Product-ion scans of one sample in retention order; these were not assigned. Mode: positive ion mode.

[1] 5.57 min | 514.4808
88.1098 [4]
88.1142 [26]
88.1184 [11]
115.0419 [29]
514.4783 [100]

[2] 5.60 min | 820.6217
207.9950 [8]
227.1333 [11]
277.2143 [31]
293.2082 [23]
339.2831 [11]
429.2300 [41]
430.3658 [17]
491.3766 [34]
492.3567 [16]
493.3787 [19]
505.3483 [13]
507.3658 [26]
509.3993 [10]
519.4944 [13]
521.3434 [62]
522.3449 [33]
523.3629 [13]
547.3470 [13]
547.4775 [10]
575.3800 [10]
579.5480 [32]
615.4999 [40]
616.1707 [18]
629.4513 [14]
631.4886 [49]
635.3716 [14]
635.4836 [24]
635.5424 [18]
685.4940 [15]
703.5018 [11]
732.5062 [15]
767.5787 [45]
785.5823 [90]
802.5615 [12]
803.5653 [34]
803.6034 [100]

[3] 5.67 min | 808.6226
184.0726 [15]
207.9967 [11]
277.2152 [10]
293.2110 [12]
339.2860 [11]
365.2500 [5]
367.2359 [4]
393.2311 [8]
479.3728 [40]
481.3625 [14]
481.3822 [6]
491.3335 [26]
491.3720 [9]
493.3530 [6]
509.3468 [18]
517.3527 [17]
535.3268 [7]
589.4869 [14]
601.4971 [8]
601.5182 [9]
605.4754 [6]
615.5045 [15]
616.1680 [5]
623.4999 [48]
631.4998 [12]
633.4894 [5]
649.4630 [21]
721.4662 [18]
721.4950 [5]
723.5472 [4]
726.5485 [7]
755.5815 [8]
773.5832 [100]
790.5872 [12]
791.5986 [26]
806.0059 [6]

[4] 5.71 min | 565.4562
59.0608 [10]
59.0674 [5]
337.2780 [4]
429.3875 [22]
489.3978 [44]
565.4636 [100]

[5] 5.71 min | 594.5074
88.1114 [17]
104.1063 [3]
184.0680 [5]
405.3805 [4]
429.3802 [8]
469.3651 [100]
489.3907 [11]
489.4182 [4]
559.4297 [7]
592.6063 [14]

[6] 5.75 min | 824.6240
109.0958 [2]
227.1301 [2]
293.2113 [6]
407.2325 [3]
465.2891 [2]
479.3725 [14]
491.3301 [2]
495.4056 [2]
497.3782 [2]
497.4041 [3]
503.3728 [4]
505.3539 [2]
507.3318 [5]
507.3725 [3]
509.3660 [3]
517.3372 [2]
525.3212 [3]
525.3510 [4]
531.3981 [2]
533.3479 [2]
551.3646 [2]
589.4835 [2]
615.4918 [4]
631.4960 [16]
639.5239 [9]
639.5601 [2]
647.4752 [2]
739.5692 [3]
755.5735 [2]
771.5392 [2]
771.5895 [6]
773.5873 [6]
789.5913 [13]
789.6289 [6]
821.9985 [2]
824.6132 [100]

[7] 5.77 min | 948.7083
243.1593 [1]
291.1967 [1]
293.2016 [2]
293.2135 [3]
295.2178 [1]
465.3578 [2]
543.3557 [1]
583.4149 [1]
587.4754 [1]
589.4783 [3]
601.4847 [1]
602.4595 [2]
603.4567 [2]
605.4529 [2]
605.4813 [2]
619.4437 [3]
621.4669 [1]
627.5389 [4]
628.5311 [2]
657.4122 [3]
657.4355 [4]
659.4446 [3]
673.4672 [2]
675.4282 [4]
775.5393 [1]
853.5866 [1]
877.6393 [2]
895.6327 [1]
895.6780 [10]
913.6027 [3]
913.6667 [11]
913.7070 [2]
930.6974 [2]
931.6557 [1]
945.6978 [1]
948.7037 [100]

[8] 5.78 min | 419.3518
85.1043 [1]
88.1174 [1]
125.0640 [2]
127.1451 [2]
149.0236 [11]
153.0538 [6]
419.3524 [100]

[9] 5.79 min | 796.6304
109.0991 [1]
171.1027 [3]
184.0737 [1]
227.1394 [1]
262.0456 [2]
277.2180 [4]
293.1968 [1]
293.2106 [1]
381.2248 [6]
405.2672 [1]
407.2737 [2]
423.2709 [5]
431.3220 [1]
467.3722 [26]
469.3932 [5]
505.3516 [26]
522.3433 [6]
523.3503 [8]
525.3748 [1]
575.4954 [6]
589.4820 [13]
589.5161 [2]
591.4929 [9]
606.4601 [3]
607.4788 [7]
611.5363 [9]
611.5500 [1]
637.4741 [18]
639.4776 [2]
655.5386 [2]
661.4966 [2]
743.5894 [12]
761.5759 [23]
761.6042 [8]
779.5926 [7]
796.6250 [100]

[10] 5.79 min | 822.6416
184.0749 [1]
241.1885 [1]
277.2190 [7]
339.2839 [1]
381.2307 [5]
383.2446 [2]
407.2657 [2]
417.3349 [3]
429.3866 [1]
491.3685 [4]
493.3304 [1]
493.3889 [25]
505.3491 [19]
509.3906 [3]
511.3835 [1]
523.3587 [2]
531.3621 [3]
615.4939 [18]
627.5291 [5]
637.5392 [3]
663.4826 [14]
671.5079 [1]
687.5270 [6]
762.5611 [3]
769.5698 [7]
787.6007 [25]
787.6364 [1]
805.6110 [3]
822.6343 [100]

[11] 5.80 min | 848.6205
293.2101 [4]
457.2568 [1]
521.3823 [18]
531.3703 [4]
557.3349 [7]
575.3480 [15]
575.3876 [3]
575.5062 [4]
603.5087 [2]
605.4763 [19]
813.5820 [15]
831.5784 [5]
831.6092 [10]
848.6302 [100]

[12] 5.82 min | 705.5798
184.0737 [45]
185.0766 [15]
186.0782 [6]
687.5685 [2]
705.5790 [100]

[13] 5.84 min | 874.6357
293.2125 [24]
367.1920 [3]
547.3674 [3]
547.3959 [38]
575.3549 [60]
575.4977 [3]
577.5204 [5]
601.3677 [2]
601.5206 [7]
613.4755 [2]
631.4944 [43]
787.4291 [2]
787.4814 [7]
821.6036 [6]
839.5649 [4]
839.6061 [14]
839.6365 [10]
857.6104 [13]
874.6424 [100]

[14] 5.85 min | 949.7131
183.1086 [1]
275.2018 [2]
277.2097 [2]
290.1841 [2]
293.2179 [3]
313.2760 [1]
508.4010 [2]
541.3553 [1]
559.5133 [3]
604.4721 [9]
605.4839 [5]
658.4381 [2]
676.4535 [1]
896.6501 [12]
896.6875 [3]
914.6738 [24]
914.7119 [2]
914.7332 [1]
931.7070 [6]
949.7133 [100]

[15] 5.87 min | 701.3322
184.0738 [100]

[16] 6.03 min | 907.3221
293.2097 [1]
294.2080 [1]
341.2984 [2]
577.4062 [1]
577.4335 [2]
577.4572 [2]
578.4379 [2]
605.5602 [1]
617.5004 [1]
629.5244 [1]
629.5552 [13]
630.5540 [28]
643.4577 [3]
644.4437 [2]
644.4568 [1]
747.5470 [4]
847.5085 [2]
853.6394 [2]
854.6249 [2]
854.6721 [3]
871.6610 [5]
871.6875 [2]
872.5665 [1]
872.6376 [1]
872.6631 [3]
872.7091 [1]
888.7044 [1]
889.6935 [1]
890.5793 [4]
907.3265 [100]

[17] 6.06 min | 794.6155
184.0717 [32]
293.2108 [37]
421.2516 [4]
465.3616 [6]
467.3734 [66]
521.3459 [100]
549.4830 [7]
575.4988 [6]
577.5159 [3]
605.4754 [58]
615.5182 [3]
633.4951 [4]
699.2692 [5]
707.5408 [9]
725.5637 [3]
725.5911 [5]
735.4349 [5]
741.5663 [8]
743.5808 [3]
759.5742 [24]
777.5771 [29]

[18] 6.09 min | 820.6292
184.0737 [2]
293.2108 [19]
493.3871 [32]
521.3443 [48]
547.3633 [12]
603.5338 [2]
605.4756 [6]
631.4895 [32]
733.5538 [8]
761.4498 [2]
785.5876 [16]
803.5937 [11]
820.6264 [100]

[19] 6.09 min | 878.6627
59.0654 [9]
277.2193 [4]
289.2173 [17]
293.2195 [25]
533.4119 [40]
543.3719 [23]
547.2050 [12]
549.4205 [77]
551.4154 [23]
559.3407 [17]
559.3624 [41]
571.3312 [6]
605.4666 [12]
617.5006 [24]
627.4520 [25]
633.4767 [25]
643.4589 [31]
703.5385 [29]
719.4885 [13]
719.5170 [7]
743.5527 [40]
783.6038 [14]
791.4879 [21]
818.5500 [7]
819.5018 [56]
825.6149 [64]
826.6441 [28]
843.5953 [36]
843.6296 [100]
860.6327 [29]

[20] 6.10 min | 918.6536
277.2016 [4]
355.3192 [5]
641.5442 [100]
695.4760 [5]
901.4928 [4]
901.5685 [15]

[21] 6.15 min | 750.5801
184.0721 [15]
277.2169 [17]
327.2847 [6]
337.2749 [4]
360.1815 [4]
390.2617 [5]
437.3301 [8]
439.3415 [33]
451.2813 [7]
453.3134 [3]
459.3072 [23]
459.3214 [3]
477.3111 [8]
477.3245 [13]
493.4081 [7]
505.3540 [35]
507.3641 [14]
561.4214 [4]
561.4419 [22]
565.5245 [13]
565.5478 [4]
567.4778 [6]
589.4702 [32]
617.1775 [8]
632.1696 [4]
715.4976 [11]
715.5410 [12]
733.5142 [9]
733.5551 [100]

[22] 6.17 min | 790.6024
184.0726 [21]
605.5427 [18]
649.5164 [25]
732.5498 [100]

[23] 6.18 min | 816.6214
184.0722 [13]
629.5449 [4]
630.5529 [7]
631.5525 [32]
758.5682 [100]

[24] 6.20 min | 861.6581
59.0627 [2]
184.0752 [1]
262.0519 [8]
414.2691 [1]
518.3116 [1]
543.3641 [1]
544.3663 [5]
575.5039 [1]
579.5233 [1]
605.5574 [3]
606.5477 [9]
606.5754 [1]
650.5120 [1]
760.5898 [1]
774.5398 [2]
800.4882 [2]
801.5228 [2]
808.6071 [1]
826.6196 [8]
826.6450 [5]
843.6556 [2]
844.5742 [1]
844.6460 [4]
844.6665 [4]
861.6542 [100]

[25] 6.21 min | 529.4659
219.2060 [5]
229.1748 [3]
230.1866 [5]
257.2075 [25]
258.2119 [17]
283.2241 [18]
284.2305 [7]
285.2424 [14]
286.2450 [14]
311.2554 [20]
311.2699 [5]
312.2632 [34]
340.2940 [14]
456.3802 [13]
469.3636 [7]
493.4344 [11]
494.3926 [5]
494.4282 [100]
512.4330 [21]
529.4724 [69]

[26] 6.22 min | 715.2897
155.0038 [6]
184.0770 [9]
616.1531 [8]
616.1732 [100]
616.2228 [10]

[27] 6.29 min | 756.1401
95.0861 [6]
184.0731 [100]
572.4635 [17]
580.5239 [3]
696.4860 [11]

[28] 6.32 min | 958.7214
277.2174 [2]
293.2094 [4]
337.2738 [1]
489.3562 [2]
505.3425 [1]
515.4067 [1]
545.3773 [1]
595.4592 [2]
611.4577 [1]
613.4820 [10]
615.4962 [3]
625.4490 [1]
627.4590 [2]
629.4754 [11]
631.4828 [3]
641.4382 [1]
643.4529 [10]
645.4690 [3]
758.5521 [3]
780.5374 [1]
780.5663 [1]
781.5491 [1]
799.5728 [8]
807.6041 [2]
823.6107 [2]
887.6592 [1]
905.6799 [11]
923.6959 [26]
940.6783 [1]
941.6510 [1]
941.6993 [2]
941.7284 [1]
958.7200 [100]

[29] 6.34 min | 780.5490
146.9810 [2]
575.4981 [4]
597.4824 [14]
721.4744 [15]
780.5474 [100]

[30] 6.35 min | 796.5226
579.5330 [23]
580.5358 [100]
607.5548 [8]
737.4460 [15]
779.5607 [20]
796.5247 [92]

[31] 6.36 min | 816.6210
184.0732 [15]
631.5627 [14]
675.5291 [4]
758.5675 [100]

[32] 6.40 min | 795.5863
184.0735 [3]
579.5322 [100]
606.5522 [7]
760.5748 [4]
778.5546 [16]
795.5862 [48]

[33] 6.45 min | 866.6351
184.0731 [7]
533.3414 [2]
535.3923 [3]
626.5108 [4]
681.5755 [22]
781.5449 [11]
789.5881 [8]
804.4575 [6]
806.4727 [3]
806.5080 [8]
806.5501 [3]
808.5837 [80]
813.6271 [4]
849.5832 [3]
866.6443 [100]

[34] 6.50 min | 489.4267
59.0652 [2]
109.0971 [2]
119.0831 [2]
137.0920 [3]
151.0749 [11]
165.0892 [7]
169.0807 [7]
177.0909 [15]
191.1428 [2]
204.9735 [2]
205.1220 [3]
211.1358 [2]
233.1597 [3]
234.1920 [2]
273.1183 [2]
277.2073 [3]
278.2199 [2]
291.2249 [2]
317.1042 [10]
359.1993 [6]
360.2109 [4]
387.3669 [7]
403.4012 [13]
411.3611 [3]
428.3408 [2]
428.3612 [2]
429.3699 [51]
447.3822 [43]
472.3340 [36]
489.4282 [100]

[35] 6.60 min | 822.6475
184.0755 [4]
293.2091 [5]
343.1924 [5]
493.3978 [5]
495.4035 [9]
505.3518 [4]
521.3456 [17]
583.5081 [7]
605.5438 [8]
615.4935 [6]
633.5060 [14]
637.5361 [4]
719.4174 [5]
735.5622 [13]
762.4709 [100]
763.4625 [22]
771.6287 [3]
787.6108 [11]
805.6191 [10]

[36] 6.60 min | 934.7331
275.1983 [1]
277.2163 [3]
293.2110 [8]
313.2748 [1]
465.3583 [1]
491.4059 [2]
519.3401 [2]
527.3681 [1]
545.3834 [4]
587.4667 [1]
589.4816 [17]
605.4760 [25]
606.4698 [1]
607.4975 [1]
625.4470 [2]
643.4535 [28]
661.4839 [1]
727.5690 [1]
757.5756 [2]
759.5760 [1]
765.5993 [1]
775.5706 [16]
781.5942 [1]
783.6180 [3]
816.6199 [1]
816.6539 [1]
853.6819 [2]
863.6688 [1]
865.6924 [2]
881.6836 [25]
898.7441 [1]
899.6951 [30]
916.6874 [2]
917.6912 [3]
931.7539 [1]
934.7305 [100]

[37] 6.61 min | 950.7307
227.1284 [1]
275.2022 [1]
277.2164 [1]
293.2109 [8]
313.2744 [1]
367.2492 [1]
467.3754 [1]
491.4149 [1]
505.3837 [2]
519.3326 [2]
521.3484 [2]
545.3801 [1]
559.3632 [3]
559.5210 [1]
560.5217 [1]
587.4638 [2]
589.4809 [7]
605.4749 [17]
643.4584 [9]
659.4511 [3]
677.4655 [1]
757.5610 [1]
759.5848 [1]
775.5732 [11]
783.6134 [1]
797.5893 [1]
815.5945 [1]
815.6263 [1]
865.6913 [1]
881.6856 [7]
897.6745 [2]
898.7014 [1]
899.6949 [4]
915.6838 [2]
932.7205 [1]
950.7271 [100]

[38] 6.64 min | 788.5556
146.9811 [1]
184.0732 [1]
279.2609 [1]
577.5097 [2]
583.5023 [1]
603.5380 [13]
605.4863 [4]
616.5155 [1]
701.5261 [1]
729.4770 [18]
745.4851 [1]
786.0322 [1]
788.5518 [100]

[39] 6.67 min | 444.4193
81.0709 [8]
89.0623 [6]
95.0876 [10]
121.0664 [7]
123.1152 [5]
133.0819 [23]
135.1245 [5]
147.0782 [4]
163.1528 [7]
165.1002 [8]
185.1174 [8]
209.1207 [5]
233.1922 [7]
277.2287 [5]
315.1806 [96]
321.2448 [6]
409.3670 [4]
427.3062 [100]
427.3751 [13]
427.3936 [5]
444.4136 [31]

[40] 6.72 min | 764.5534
184.0736 [4]
185.0745 [2]
186.0792 [1]
579.5326 [35]
581.4936 [3]
617.1721 [2]
617.1898 [2]
705.4840 [12]
764.5580 [100]

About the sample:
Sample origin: Homo sapiens
Sample: material: subcutaneous adipose tissue; method: QTOF positive mode; treatment: before acute exercise
Dataset: Metabolomics Workbench ST000777 - GNPS - Metabolic Adaptations to Chronic and Acute Exercise in Overweight Adults (ATX-Study) preliminary data
Repository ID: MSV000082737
